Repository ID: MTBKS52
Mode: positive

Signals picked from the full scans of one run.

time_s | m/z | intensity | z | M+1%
1061 | 507.458 | 1.4e1 | - | -
1061 | 519.453 | 1.2e1 | - | -
1061 | 616.563 | 3.2e1 | - | -
1061 | 815.707 | 1.4e1 | - | -
1061 | 242.927 | 1.0e1 | - | -
1062 | 672.626 | 3.6e1 | - | -
1062 | 659.620 | 3.6e1 | - | -
1062 | 538.525 | 3.3e1 | - | -
1062 | 549.519 | 2.8e1 | - | -
1062 | 505.449 | 1.4e1 | - | -
1062 | 657.602 | 2.9e1 | - | -
1062 | 537.517 | 2.9e1 | - | -
1062 | 547.500 | 2.4e1 | - | -
1062 | 535.496 | 2.4e1 | - | -
1062 | 512.516 | 1.6e1 | - | -
1063 | 582.584 | 3.6e1 | - | -
1063 | 716.704 | 2.0e1 | - | -
1063 | 701.664 | 1.9e1 | - | -
1063 | 145.989 | 2.8e1 | - | -
1063 | 545.468 | 2.0e1 | - | -
1063 | 640.680 | 1.8e1 | - | -
1063 | 814.707 | 1.5e1 | - | -
1064 | 616.580 | 3.4e1 | - | -
1064 | 589.549 | 3.3e1 | - | -
1064 | 530.845 | 1.9e1 | - | -
1064 | 740.687 | 1.9e1 | - | -
1064 | 157.087 | 9.1e0 | - | -
1064 | 665.670 | 3.5e1 | - | -
1064 | 756.715 | 1.6e1 | - | -
1064 | 130.086 | 9.1e0 | - | -
1065 | 663.637 | 3.6e1 | - | -
1065 | 561.505 | 2.6e1 | - | -
1065 | 764.706 | 2.4e1 | - | -
1065 | 724.664 | 1.8e1 | - | -
1065 | 557.478 | 1.6e1 | - | -
1065 | 753.676 | 1.3e1 | - | -
1065 | 339.347 | 1.2e1 | - | -
1065 | 538.534 | 3.0e1 | - | -
1065 | 535.480 | 2.3e1 | - | -
1065 | 726.692 | 2.1e1 | - | -
1065 | 498.493 | 1.5e1 | - | -
1065 | 702.873 | 1.3e1 | - | -
1065 | 100.118 | 7.1e0 | - | -
1066 | 391.285 | 1.2e1 | - | -
1066 | 399.302 | 8.1e0 | - | -
1067 | 637.632 | 3.6e1 | - | -
1067 | 649.633 | 3.4e1 | - | -
1067 | 507.455 | 2.0e1 | - | -
1067 | 545.478 | 1.8e1 | - | -
1067 | 673.627 | 3.4e1 | - | -
1067 | 129.990 | 2.5e1 | - | -
1070 | 178.991 | 3.0e1 | - | -
1070 | 240.891 | 3.2e1 | - | -
1070 | 126.967 | 2.6e1 | - | -
1071 | 163.994 | 2.0e1 | - | -
1071 | 457.749 | 1.1e1 | - | -
1072 | 425.764 | 3.5e1 | - | -
1073 | 124.959 | 3.3e1 | - | -
1073 | 520.736 | 2.1e1 | - | -
1073 | 139.466 | 2.1e1 | - | -
1073 | 283.915 | 2.5e1 | - | -
1073 | 413.734 | 1.9e1 | - | -
1074 | 133.927 | 3.1e1 | - | -
1074 | 291.872 | 1.4e1 | - | -
1075 | 176.973 | 1.7e1 | - | -
1075 | 420.798 | 2.8e1 | - | -
1076 | 126.955 | 2.1e1 | - | -
1076 | 102.017 | 1.5e1 | - | -
1076 | 109.022 | 1.5e1 | - | -
1076 | 148.471 | 1.0e1 | - | -
1076 | 138.994 | 2.6e1 | - | -
1076 | 180.996 | 1.6e1 | - | -
1076 | 405.789 | 6.1e0 | - | -
1077 | 125.972 | 2.0e1 | - | -
1077 | 136.460 | 1.3e1 | - | -
1077 | 110.521 | 3.6e1 | - | -
1077 | 288.890 | 1.7e1 | - | -
1077 | 108.968 | 1.3e1 | - | -
1077 | 130.004 | 9.4e0 | - | -
1077 | 208.418 | 9.1e0 | - | -
1077 | 449.703 | 5.1e0 | - | -
1078 | 127.459 | 1.9e1 | - | -
1078 | 125.471 | 1.0e1 | - | -
1079 | 494.804 | 2.8e1 | - | -
1079 | 151.952 | 1.2e1 | - | -
1079 | 125.475 | 1.0e1 | - | -
1079 | 510.825 | 8.9e0 | - | -
1079 | 523.715 | 8.1e0 | - | -
1079 | 148.968 | 7.8e0 | - | -
1079 | 299.910 | 3.3e1 | - | -
1079 | 112.020 | 3.2e1 | - | -
1079 | 131.975 | 1.7e1 | - | -
1079 | 640.639 | 5.1e0 | - | -
1080 | 512.821 | 3.5e1 | - | -
1080 | 270.886 | 3.1e1 | - | -
1080 | 217.866 | 1.4e1 | - | -
1080 | 122.970 | 1.0e1 | - | -
1080 | 597.636 | 2.2e1 | - | -
1080 | 525.707 | 1.8e1 | - | -
1080 | 102.014 | 8.1e0 | - | -
